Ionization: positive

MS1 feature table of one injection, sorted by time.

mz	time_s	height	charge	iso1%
128.946	4	4.1e1	-	-
143.961	8	1.8e1	-	-
128.950	9	4.6e1	-	-
114.966	10	2.1e1	-	-
145.934	10	3.2e1	-	-
128.947	11	3.7e1	-	-
117.931	13	1.8e1	-	-
143.952	15	2.1e1	-	-
117.936	15	1.9e1	-	-
143.958	16	1.8e1	-	-
145.927	19	2.4e1	-	-
142.958	19	1.5e1	-	-
130.966	22	3.6e1	-	-
114.963	23	1.5e1	-	-
142.963	26	1.4e1	-	-
114.969	28	1.6e1	-	-
130.963	30	4.1e1	-	-
128.950	32	4.2e1	-	-
186.956	32	2.4e1	-	-
117.932	32	2.0e1	-	-
143.956	34	2.2e1	-	-
145.936	38	2.5e1	-	-
186.954	38	2.3e1	-	-
130.966	40	4.3e1	-	-
146.165	41	4.1e1	-	-
528.868	42	7.3e1	-	-
985.786	42	2.7e1	-	-
813.811	42	2.4e1	-	-
256.936	43	8.2e1	-	-
556.849	43	7.8e1	-	-
584.876	43	5.9e1	-	-
450.892	43	5.7e1	-	-
100.023	43	5.1e1	-	-
451.894	43	5.0e1	-	-
582.873	43	4.8e1	-	-
752.844	43	4.8e1	-	-
263.930	43	4.6e1	-	-
110.678	43	4.4e1	-	-
899.779	43	4.4e1	-	-
298.933	43	4.2e1	-	-
872.780	43	3.4e1	-	-
759.804	43	2.8e1	-	-
928.770	43	2.8e1	-	-
1099.764	43	2.0e1	-	-
1098.739	43	1.6e1	-	-
296.939	43	7.8e1	-	-
557.846	43	7.6e1	-	-
869.805	43	7.5e1	-	-
215.910	43	7.5e1	-	-
611.878	43	7.0e1	-	-
496.893	43	6.5e1	-	-
110.314	43	6.3e1	-	-
327.888	43	6.0e1	-	-
285.887	43	4.5e1	-	-
868.819	43	4.3e1	-	-
787.788	43	4.2e1	-	-
115.986	43	3.8e1	-	-
758.815	43	3.8e1	-	-
567.838	43	3.4e1	-	-
569.836	43	3.1e1	-	-
1014.741	43	3.1e1	-	-
588.814	43	3.0e1	-	-
117.945	43	2.7e1	-	-
943.762	43	2.7e1	-	-
110.261	43	2.6e1	-	-
615.841	44	5.3e1	-	-
301.890	44	4.1e1	-	-
116.986	44	3.4e1	-	-
616.853	44	3.1e1	-	-
680.819	44	3.0e1	-	-
105.004	44	3.0e1	-	-
816.749	44	2.8e1	-	-
839.800	44	2.0e1	-	-
855.800	44	1.9e1	-	-
226.981	44	5.7e1	-	-
297.935	44	3.2e1	-	-
132.997	44	3.1e1	-	-
328.891	45	2.7e1	-	-
876.505	48	7.5e1	-	-
1310.302	48	5.6e1	-	-
105.107	50	8.4e1	-	-
348.770	50	5.4e1	-	-
336.945	51	4.7e1	-	-
120.064	51	6.3e1	-	-
134.045	55	7.7e1	-	-
175.111	55	3.7e1	-	-
258.105	55	2.1e1	-	-
163.056	56	7.7e1	-	-
326.107	56	6.9e1	-	-
136.061	56	6.5e1	-	-
261.033	56	6.4e1	-	-
146.089	56	6.3e1	-	-
322.078	56	5.6e1	-	-
231.094	56	5.2e1	-	-
133.058	56	5.1e1	-	-
187.102	56	4.2e1	-	-
112.048	56	4.1e1	-	-
184.065	56	3.7e1	-	-
204.086	56	3.3e1	-	-
738.139	56	8.4e1	-	-
354.097	56	3.7e1	-	-
265.011	57	8.6e1	-	-
1201.217	57	6.2e1	-	-
185.004	57	2.9e1	-	-
229.150	58	6.3e1	-	-
1239.171	58	5.4e1	1	58
518.991	58	3.8e1	-	-
661.010	58	3.5e1	-	-
625.055	58	3.4e1	-	-
314.970	58	3.2e1	-	-
494.993	58	2.1e1	-	-
607.068	59	4.1e1	-	-
222.936	59	3.6e1	-	-
143.031	59	2.5e1	-	-
244.983	60	5.8e1	-	-
169.009	60	5.3e1	-	-
174.885	60	4.1e1	-	-
279.025	60	2.2e1	-	-
105.106	60	1.9e1	-	-
549.062	60	1.5e1	-	-
383.917	60	1.5e1	-	-
384.070	61	5.3e1	-	-
210.936	61	3.8e1	-	-
591.007	62	2.4e1	-	-
739.130	62	2.0e1	-	-
455.006	62	4.5e1	-	-
837.112	63	1.8e1	-	-
476.147	63	3.3e1	-	-
489.183	63	3.2e1	-	-
230.990	63	3.1e1	-	-
348.061	63	2.7e1	-	-
738.133	63	2.6e1	-	-
120.060	63	1.5e1	-	-
157.008	64	2.7e1	-	-
335.060	64	2.4e1	-	-
314.967	64	1.4e1	-	-
275.985	64	3.3e1	-	-
261.036	64	2.0e1	-	-
304.141	64	1.6e1	-	-
105.112	64	1.5e1	-	-
133.059	65	2.4e1	-	-
396.016	67	2.8e1	-	-
321.958	67	1.8e1	-	-
247.040	70	5.1e1	-	-
123.040	70	4.6e1	-	-
124.041	70	1.7e1	-	-
335.974	71	2.8e1	-	-
134.043	72	2.4e1	-	-
165.053	72	4.1e1	-	-
139.000	73	4.4e1	-	-
393.980	73	2.2e1	-	-
314.079	73	1.9e1	-	-
325.039	74	5.4e1	-	-
128.948	74	1.3e1	-	-
230.986	75	4.1e1	-	-
589.060	75	3.1e1	-	-
490.167	75	1.5e1	-	-
128.031	75	1.3e1	-	-
242.989	75	1.8e1	-	-
150.066	75	1.4e1	-	-
391.964	76	1.6e1	-	-
382.069	77	6.6e1	-	-
452.986	77	2.0e1	-	-
111.002	77	2.0e1	-	-
113.961	77	1.7e1	-	-
277.098	77	5.0e1	-	-
514.119	78	5.3e1	-	-
476.151	78	1.4e1	-	-
275.984	78	2.0e1	-	-
460.198	79	5.8e1	-	-
152.054	79	4.2e1	-	-
101.020	79	2.4e1	-	-
116.069	79	1.5e1	-	-
161.090	80	7.5e1	-	-
485.102	80	5.5e1	-	-
157.010	80	4.1e1	-	-
189.036	80	3.5e1	-	-
112.048	80	3.0e1	-	-
115.036	80	2.4e1	-	-
147.079	80	2.1e1	-	-
136.059	80	5.6e1	-	-
308.084	80	4.3e1	-	-
407.997	80	1.5e1	-	-
247.040	81	1.8e1	-	-
485.001	81	1.5e1	-	-
185.003	81	8.0e1	-	-
393.975	81	5.1e1	-	-
451.028	81	3.0e1	-	-
139.001	82	5.9e1	-	-
230.984	82	3.7e1	-	-
141.956	82	2.6e1	-	-
588.049	82	1.4e1	-	-
113.962	84	1.6e1	-	-
166.052	85	1.4e1	-	-
104.052	86	4.2e1	-	-
158.959	86	1.7e1	-	-
111.003	86	2.9e1	-	-
382.066	86	2.2e1	-	-
115.039	86	1.7e1	-	-
125.022	87	2.4e1	-	-
